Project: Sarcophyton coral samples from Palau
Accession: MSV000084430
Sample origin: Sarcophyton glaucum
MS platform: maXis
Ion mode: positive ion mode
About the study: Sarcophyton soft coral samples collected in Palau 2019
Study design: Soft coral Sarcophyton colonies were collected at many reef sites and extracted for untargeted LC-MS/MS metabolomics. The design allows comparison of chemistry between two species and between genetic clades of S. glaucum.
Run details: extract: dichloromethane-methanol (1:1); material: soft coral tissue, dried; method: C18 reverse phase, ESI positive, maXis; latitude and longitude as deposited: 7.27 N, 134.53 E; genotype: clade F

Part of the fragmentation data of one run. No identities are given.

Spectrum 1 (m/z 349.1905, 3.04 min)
mass/charge           Relative intensity
===========================================
91.0210               337
95.0538               360
105.0387              881
107.0552              390
109.0347              383
117.0412              467
119.0566              677
121.0350              577
121.0730              449
131.0577              999
133.0362              384
133.0742              568
135.0529              379
143.0593              572
145.0403              339
145.0751              808
147.0551              519
147.0910              584
149.0715              669
155.0605              488
157.0766              572
159.0556              765
159.0929              728
161.0715              707
169.0779              405
171.0937              373
173.0727              365
175.0905              377
181.0793              693
183.0943              400
185.1121              337
187.0894              567
195.0962              354
197.1114              348
209.1140              438
211.1268              363

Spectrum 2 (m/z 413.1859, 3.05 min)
mass/charge           Relative intensity
===========================================
195.0970              22
209.1125              22
219.1018              21
295.1195              20
335.1485              34
337.1602              23
353.1620              999
354.1658              209
355.1754              93
371.1705              73
395.1735              23
411.1671              22
411.2026              26
413.1862              994

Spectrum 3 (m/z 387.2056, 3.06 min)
mass/charge           Relative intensity
===========================================
81.0362               6
95.0546               9
105.0382              7
107.0560              10
119.0546              8
133.0735              8
135.0530              6
141.0440              6
145.0745              9
147.0924              6
157.0749              11
159.0918              7
161.0702              7
169.0801              7
171.0925              9
173.0716              8
177.0705              6
179.0661              5
181.0773              9
197.1122              6
199.0905              6
209.1123              13
211.0914              7
213.1069              10
217.1026              6
219.0439              6
227.1255              8
253.1438              6
313.1665              7
327.2193              6
341.2007              7
367.1802              14
369.2013              14
370.2260              7
385.1894              113
387.2056              999

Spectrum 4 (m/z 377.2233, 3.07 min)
mass/charge           Relative intensity
===========================================
105.0386              44
107.0550              47
119.0561              72
131.0581              49
133.0736              81
143.0590              58
145.0751              117
147.0904              39
155.0608              62
157.0770              89
159.0926              140
169.0781              88
171.0932              84
172.0642              43
173.0728              53
173.1094              57
183.0950              150
185.1104              61
187.1263              46
197.1115              204
199.1278              39
201.1069              86
207.0986              49
209.1122              40
211.1281              86
215.1245              52
225.1086              82
243.1208              999
244.1250              134
253.1788              228
254.1833              48
257.1382              50
263.1636              44
271.1916              46
281.1756              119
299.1873              134

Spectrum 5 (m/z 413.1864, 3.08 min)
mass/charge           Relative intensity
===========================================
143.0598              18
145.0755              20
309.1677              24
353.1616              898
354.1654              180
355.1740              43
371.1744              36
413.1859              999

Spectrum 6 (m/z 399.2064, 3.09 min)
mass/charge           Relative intensity
===========================================
107.0549              8
144.0553              34
175.0885              6
211.1279              5
337.1678              11
339.1830              130
340.1834              22
341.1975              11
355.1674              6
357.1952              8
397.1909              228
399.2063              999

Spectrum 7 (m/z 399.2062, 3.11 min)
mass/charge           Relative intensity
===========================================
91.0216               6
95.0524               6
115.9302              11
119.0570              9
121.0731              8
128.0353              8
133.0753              13
144.0608              11
145.0732              11
147.0907              6
156.0684              6
157.0786              8
169.0778              6
171.0941              7
183.0959              7
195.0596              8
195.0969              10
197.1133              7
199.0909              6
209.1115              6
211.1282              6
320.1576              8
337.1631              27
338.1708              7
339.1825              174
340.1902              32
341.1686              9
341.1992              37
355.1471              8
355.1740              9
356.1811              12
357.1915              13
381.2005              6
383.1791              7
397.1898              257
399.2065              999

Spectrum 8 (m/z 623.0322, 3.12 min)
mass/charge           Relative intensity
===========================================
289.9304              48
331.9423              85
351.9498              55
393.9630              154
413.9696              115
415.9653              112
455.9813              154
457.9781              42
475.9889              165
477.9847              280
540.0038              785
541.0054              92
558.0153              259
623.0312              999

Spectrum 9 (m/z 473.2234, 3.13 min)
mass/charge           Relative intensity
===========================================
100.0833              22
135.0888              20
137.0338              37
140.0446              27
145.0753              39
155.0604              20
161.0345              26
165.0311              428
166.0336              33
180.0185              20
191.0473              28
195.0442              819
196.0479              108
208.0791              40
211.1325              19
221.0627              27
222.0956              53
234.0889              22
238.0914              29
248.1114              21
250.1048              24
251.1150              21
277.1386              86
278.1418              25
281.1403              19
293.1328              39
307.1548              71
308.1606              37
323.0974              20
387.1394              23
411.2181              20
412.1727              19
413.1559              19
415.2062              36
471.2178              21
473.2238              999

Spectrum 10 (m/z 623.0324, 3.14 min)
mass/charge           Relative intensity
===========================================
289.9293              61
329.9470              40
331.9426              96
351.9502              84
353.9433              48
373.9565              44
393.9619              187
395.9562              42
413.9698              99
415.9656              114
455.9818              152
457.9788              44
475.9896              174
477.9843              322
540.0040              889
541.0059              107
558.0153              254
623.0320              999

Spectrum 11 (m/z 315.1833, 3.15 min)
mass/charge           Relative intensity
===========================================
91.0212               420
93.0359               347
95.0525               301
105.0389              982
107.0550              508
119.0564              985
121.0724              344
129.0418              431
131.0579              635
133.0730              883
135.0537              313
143.0591              739
145.0752              859
147.0552              383
147.0912              950
155.0612              440
156.0679              329
157.0773              999
159.0564              360
159.0927              789
161.0719              474
167.0624              342
169.0777              485
171.0936              509
173.0734              377
173.1093              554
181.0787              952
182.0859              323
183.0953              850
195.0974              571
197.1113              474
199.0893              440
209.1123              473
211.1290              344
215.1235              340
225.1091              321

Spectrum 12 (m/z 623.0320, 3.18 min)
mass/charge           Relative intensity
===========================================
289.9288              53
331.9437              82
351.9494              59
393.9637              167
413.9711              93
415.9660              98
455.9823              137
457.9791              41
475.9890              159
477.9851              288
540.0032              810
541.0061              91
558.0156              252
623.0317              999

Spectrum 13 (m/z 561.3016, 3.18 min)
mass/charge           Relative intensity
===========================================
137.0316              54
216.0570              75
233.0601              54
234.0673              83
237.0920              442
238.0953              49
273.0996              35
291.1064              30
293.1592              41
305.1582              25
316.1157              47
317.1240              999
318.1269              210
319.1342              34
319.1750              33
329.1614              29
330.1679              108
331.1700              42
333.1949              25
359.1712              34
377.2216              129
378.2248              27
385.1913              41
399.2064              85
407.2323              51
483.2671              282
484.2723              110
485.2804              57
501.2777              150
502.2813              41
529.2741              49
543.2889              470
544.2955              136
545.2991              57
559.2870              30
561.3007              283

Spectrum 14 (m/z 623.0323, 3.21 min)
mass/charge           Relative intensity
===========================================
289.9291              42
331.9416              79
351.9506              68
393.9620              146
413.9702              105
415.9655              111
455.9800              136
457.9784              47
475.9892              170
477.9852              269
478.9829              37
540.0037              755
541.0063              82
558.0142              255
623.0318              999

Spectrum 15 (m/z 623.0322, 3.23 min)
mass/charge           Relative intensity
===========================================
269.9224              36
289.9287              42
331.9428              77
351.9497              57
393.9632              146
413.9701              98
415.9649              104
455.9823              134
457.9782              41
475.9890              159
477.9849              287
540.0043              784
541.0060              80
558.0150              272
623.0323              999

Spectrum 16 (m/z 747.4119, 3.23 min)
mass/charge           Relative intensity
===========================================
355.1776              36
371.1750              27
373.1898              48
383.1776              26
385.1904              999
386.1940              239
387.2052              367
388.2101              73
389.2199              36
399.2052              69
413.1858              66
414.1928              22
415.2028              43
431.1971              134
432.1978              43
747.4068              20

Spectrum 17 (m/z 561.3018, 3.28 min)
mass/charge           Relative intensity
===========================================
173.0825              23
174.0681              26
185.0857              20
244.0897              65
245.1328              49
291.1077              50
305.1594              999
306.1623              144
307.1646              23
331.1431              45
399.2041              61
483.2671              210
484.2734              53
485.2787              37
501.2755              101
502.2847              45
526.2910              24
541.3593              116
542.3621              30
543.2919              138
544.2958              49
559.2809              39
559.3729              406
561.3000              268

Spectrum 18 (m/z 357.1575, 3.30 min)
mass/charge           Relative intensity
===========================================
105.0387              31
119.0570              49
131.0584              61
133.0738              46
143.0589              55
145.0749              63
155.0606              50
156.0679              32
157.0763              97
159.0924              56
167.0614              32
169.0781              75
171.0935              66
173.0737              32
173.1102              28
181.0786              75
182.0855              32
183.0949              65
185.1106              35
195.0957              126
196.1025              29
197.1114              81
199.0908              67
209.1128              86
211.1292              36
221.1143              39
222.1197              26
223.1295              34
236.1381              37
237.1452              25
251.1629              108
257.1376              46
269.1743              36
297.1330              999
298.1364              150
357.1573              794

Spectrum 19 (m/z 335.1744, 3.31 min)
mass/charge           Relative intensity
===========================================
93.0375               180
105.0387              330
107.0541              196
109.0341              282
119.0562              339
121.0359              301
121.0720              221
131.0578              340
133.0741              225
135.0529              315
137.0327              182
143.0589              273
145.0391              168
145.0752              459
147.0548              243
155.0604              363
157.0763              444
159.0560              287
159.0923              414
161.0721              474
163.0514              171
165.0663              208
169.0777              519
171.0934              289
173.0732              257
183.0946              323
187.0900              219
195.0969              233
197.0750              185
197.1116              481
199.0910              250
211.1287              461
229.1403              363
239.1260              334
257.1380              999
275.1495              378

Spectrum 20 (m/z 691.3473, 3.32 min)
mass/charge           Relative intensity
===========================================
297.1333              204
298.1372              34
357.1576              999
358.1609              216
359.1650              26

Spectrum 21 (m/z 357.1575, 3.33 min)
mass/charge           Relative intensity
===========================================
105.0385              30
119.0569              32
131.0579              33
143.0590              38
145.0760              48
155.0606              30
157.0767              52
159.0915              31
169.0760              38
171.0932              35
181.0788              32
182.0863              22
183.0940              38
195.0961              34
197.1115              44
199.0909              29
209.1124              28
239.1254              20
257.1375              47
297.1332              999
298.1358              146
315.1458              28
355.1781              34
357.1573              790

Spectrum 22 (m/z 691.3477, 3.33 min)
mass/charge           Relative intensity
===========================================
297.1330              215
298.1365              39
355.1779              28
357.1575              999
358.1608              217
359.1648              29

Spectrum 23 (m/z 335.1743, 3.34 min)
mass/charge           Relative intensity
===========================================
93.0372               313
105.0386              402
107.0546              246
109.0339              355
119.0566              422
121.0366              299
121.0721              256
131.0579              518
133.0736              253
135.0530              340
143.0590              339
145.0751              568
147.0549              221
149.0693              208
155.0603              317
157.0764              406
159.0562              287
159.0925              447
161.0717              546
165.0675              270
169.0775              654
171.0943              373
173.0732              305
183.0937              420
187.0901              201
187.1273              201
195.0950              209
197.1114              545
199.0915              222
201.1434              220
211.1283              569
215.1239              224
229.1409              373
239.1255              375
257.1374              999
275.1497              323

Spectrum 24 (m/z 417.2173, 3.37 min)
mass/charge           Relative intensity
===========================================
119.0577              47
121.0723              55
145.0771              53
147.0891              38
157.0760              35
162.0755              37
163.0490              53
167.0613              32
169.0773              33
171.0918              46
175.0888              35
177.0680              61
192.0943              35
196.0979              32
205.0839              33
211.1275              45
241.1430              34
257.1385              59
273.1351              34
297.1341              40
337.1674              67
355.1799              335
356.1816              62
357.1608              97
357.1961              282
358.1987              89
359.1717              56
369.1949              303
370.1965              51
385.1905              58
387.1729              37
397.1913              46
399.2027              82
414.1894              83
415.2010              999
417.2164              578

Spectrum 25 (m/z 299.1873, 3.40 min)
mass/charge           Relative intensity
===========================================
91.0210               569
93.0371               469
95.0528               397
105.0385              927
107.0545              820
117.0398              423
119.0570              921
121.0713              632
129.0414              360
131.0579              763
133.0741              739
135.0903              319
142.0519              310
143.0597              830
145.0751              849
147.0913              723
149.0704              371
155.0610              814
156.0681              434
157.0756              928
159.0910              856
169.0768              837
171.0930              700
173.0737              374
173.1092              658
175.0882              381
181.0783              330
182.0869              406
183.0947              999
185.1096              512
197.1108              874
199.1266              347
211.1296              482
225.1445              362
253.1793              662
299.1886              590

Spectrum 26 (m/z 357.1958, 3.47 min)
mass/charge           Relative intensity
===========================================
105.0393              292
119.0563              408
129.0419              241
131.0578              458
133.0732              282
142.0523              208
143.0589              438
145.0750              531
155.0605              594
156.0684              242
157.0764              719
159.0925              365
167.0621              334
169.0776              686
171.0929              479
173.0740              227
181.0789              605
182.0863              322
183.0943              609
185.1103              352
194.0877              225
195.0962              999
196.1008              209
197.1115              581
199.0905              321
199.1272              214
207.0984              224
209.1127              888
210.1172              208
221.1136              260
223.1297              359
236.1387              251
251.1637              690
297.1714              218
355.1774              637
357.1926              499

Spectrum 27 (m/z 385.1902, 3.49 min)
mass/charge           Relative intensity
===========================================
105.0361              10
111.0515              9
119.0579              16
121.0390              7
121.0719              10
131.0591              17
135.0882              7
142.0513              10
144.0644              9
145.0745              7
147.0539              7
157.0775              20
159.0547              8
159.0907              23
169.0755              11
173.0730              7
175.0859              9
183.0951              11
197.1118              10
285.1701              8
307.1522              26
323.1520              7
323.1785              7
325.1566              8
325.2023              12
327.1496              8
341.1974              31
342.1993              9
355.1455              9
357.1924              29
367.1796              88
368.1865              17
369.1950              27
383.1757              37
383.2127              14
385.1895              999

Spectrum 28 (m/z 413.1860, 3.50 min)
mass/charge           Relative intensity
===========================================
105.0401              50
117.0395              22
119.0554              30
131.0573              31
133.0744              52
147.0543              20
155.0589              21
157.0752              32
159.0914              44
170.0948              39
171.0561              21
171.0932              29
181.0803              23
185.1107              25
195.0948              35
197.1150              21
199.0902              21
209.1139              37
211.1292              37
266.2682              81
307.1554              48
325.1651              28
335.1548              30
339.1806              49
351.1459              43
353.1624              702
354.1665              142
355.1396              24
355.1777              72
367.1758              39
369.1986              45
371.1713              37
397.2206              25
411.1685              85
411.2528              26
413.1866              999

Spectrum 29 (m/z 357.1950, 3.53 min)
mass/charge           Relative intensity
===========================================
105.0383              202
117.0390              74
119.0565              147
129.0425              113
131.0575              148
133.0735              192
143.0587              218
145.0743              260
147.0535              72
149.0718              77
155.0614              114
157.0764              205
159.0929              158
167.0618              97
169.0771              232
171.0946              180
173.1082              75
181.0785              149
183.0950              206
185.1099              137
194.0886              72
195.0944              223
197.1122              176
207.0971              76
209.1136              192
211.1301              135
213.1110              78
215.1253              91
221.1142              104
223.1300              104
225.1111              71
251.1611              115
283.1543              86
341.1955              92
355.1778              431
357.1943              999

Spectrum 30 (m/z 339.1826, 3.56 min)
mass/charge           Relative intensity
===========================================
93.0372               114
105.0404              144
107.0545              104
109.0691              118
119.0563              135
121.0712              127
133.0738              194
142.0540              67
147.0897              172
149.0707              135
151.0501              65
155.0600              168
157.0746              70
159.0914              74
165.0675              898
166.0722              220
171.0944              94
177.0704              228
177.1022              97
185.1079              63
187.0868              65
189.0715              178
189.1063              74
191.0831              82
197.1070              69
198.1171              60
200.0946              77
203.0859              420
209.1153              62
223.1290              72
268.1299              68
283.1572              155
299.1833              62
301.1703              64
337.1532              61
339.1833              999

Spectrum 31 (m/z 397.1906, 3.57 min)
mass/charge           Relative intensity
===========================================
93.0370               8
105.0384              10
109.0702              7
119.0559              11
131.0574              10
133.0743              8
143.0597              10
145.0736              11
147.0904              9
157.0769              16
159.0554              7
159.0917              10
163.0521              11
169.0771              15
171.0925              12
175.0882              13
183.0956              12
187.0908              9
195.0958              7
197.1123              10
199.0884              7
203.0863              8
211.1308              11
239.1626              10
245.0964              7
267.1593              12
279.1205              28
285.1701              7
319.1545              32
337.1660              121
338.1369              92
339.1459              295
340.1497              59
355.1787              9
379.1775              40
397.1899              999

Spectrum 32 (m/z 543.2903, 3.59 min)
mass/charge           Relative intensity
===========================================
483.2674              263
484.2732              68
485.2837              999
486.2868              236
487.2937              48
543.2911              843

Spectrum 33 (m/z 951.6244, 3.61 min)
mass/charge           Relative intensity
===========================================
484.2904              112
484.7925              76
485.2901              41
487.2990              999
488.3025              292
489.3051              49

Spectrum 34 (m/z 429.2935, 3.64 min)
mass/charge           Relative intensity
===========================================
95.0541               68
107.0543              70
109.0706              94
119.0575              62
121.0719              50
123.0886              49
133.0735              67
135.0893              97
137.0327              999
138.0364              69
145.0742              67
147.0902              57
151.0487              73
153.1035              60
159.0930              46
161.0335              68
173.0712              50
175.0521              232
177.0680              224
187.0534              41
189.0693              158
189.1414              40
191.0856              56
201.0707              107
203.0859              93
215.0878              113
229.1028              72
243.1205              68
271.1547              75
350.2942              73
351.1828              54
368.3067              136
369.1961              84
371.2092              51
412.2849              42
427.2020              136

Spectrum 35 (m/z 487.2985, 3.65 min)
mass/charge           Relative intensity
===========================================
93.0357               8
95.0533               8
107.0552              18
109.0712              13
119.0559              13
121.0733              10
133.0737              11
135.0538              13
135.0898              28
137.0326              45
143.0592              6
145.0746              11
147.0561              7
147.0905              19
149.0332              7
157.0763              9
159.0928              16
161.1086              18
163.0518              37
165.0303              13
173.1099              9
175.0505              16
175.1248              9
176.0240              20
189.0696              18
191.0493              200
192.0517              20
193.0629              9
199.0538              7
201.1431              8
215.1618              10
217.0667              19
469.2926              11
484.2667              6
485.2822              180
487.2989              999

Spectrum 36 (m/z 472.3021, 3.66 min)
mass/charge           Relative intensity
===========================================
152.0428              50
166.0595              21
249.2032              51
251.1817              29
308.2531              27
337.2607              68
338.2626              23
392.3051              82
393.3104              27
408.3013              999
409.3045              255
410.3076              41
457.2784              38
472.3022              828

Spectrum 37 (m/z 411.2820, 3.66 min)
mass/charge           Relative intensity
===========================================
93.0375               27
107.0540              33
121.0716              29
131.0585              28
135.0890              22
137.0328              230
138.0371              21
145.0745              21
147.0901              27
159.0929              39
163.0502              23
169.0786              30
173.0726              20
175.0520              108
176.0561              22
177.0687              42
187.0909              21
189.0697              65
201.0695              39
211.1270              21
215.0870              72
225.1042              23
229.1023              30
234.1101              27
243.1196              51
252.1205              22
267.1567              24
309.1696              151
310.1702              25
353.1628              999
354.1654              153
369.1935              82
411.2857              21

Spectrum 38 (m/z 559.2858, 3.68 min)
mass/charge           Relative intensity
===========================================
185.0862              25
191.0832              43
237.0921              460
238.0959              56
293.1581              48
305.1616              39
315.1087              999
316.1113              182
317.1210              25
328.1537              68
333.1925              40
357.1605              52
377.2208              127
378.2249              22
383.1747              138
384.1801              38
397.1886              72
481.2525              213
482.2569              69
483.2618              25
499.2641              95
500.2655              44
527.2589              78
528.2619              20
541.2747              279
542.2800              137
543.2818              44
559.2845              245

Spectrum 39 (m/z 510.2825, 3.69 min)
mass/charge           Relative intensity
===========================================
166.0604              116
194.0962              31
234.1289              205
235.1332              29
236.1217              71
268.1136              45
304.1884              29
315.2168              19
375.2415              36
386.2583              450
387.2611              111
446.2820              906
447.2854              238
448.2891              40
450.2593              142
451.2634              45
495.2592              33
510.2824              999

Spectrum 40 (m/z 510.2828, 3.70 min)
mass/charge           Relative intensity
===========================================
152.0435              23
166.0604              146
177.1020              26
194.0982              30
234.1288              240
235.1313              39
236.1214              68
268.1124              65
304.1884              35
315.2166              24
375.2408              42
386.2583              520
387.2613              142
446.2819              999
447.2857              278
448.2899              40
450.2592              171
451.2610              56
495.2607              35
510.2824              983
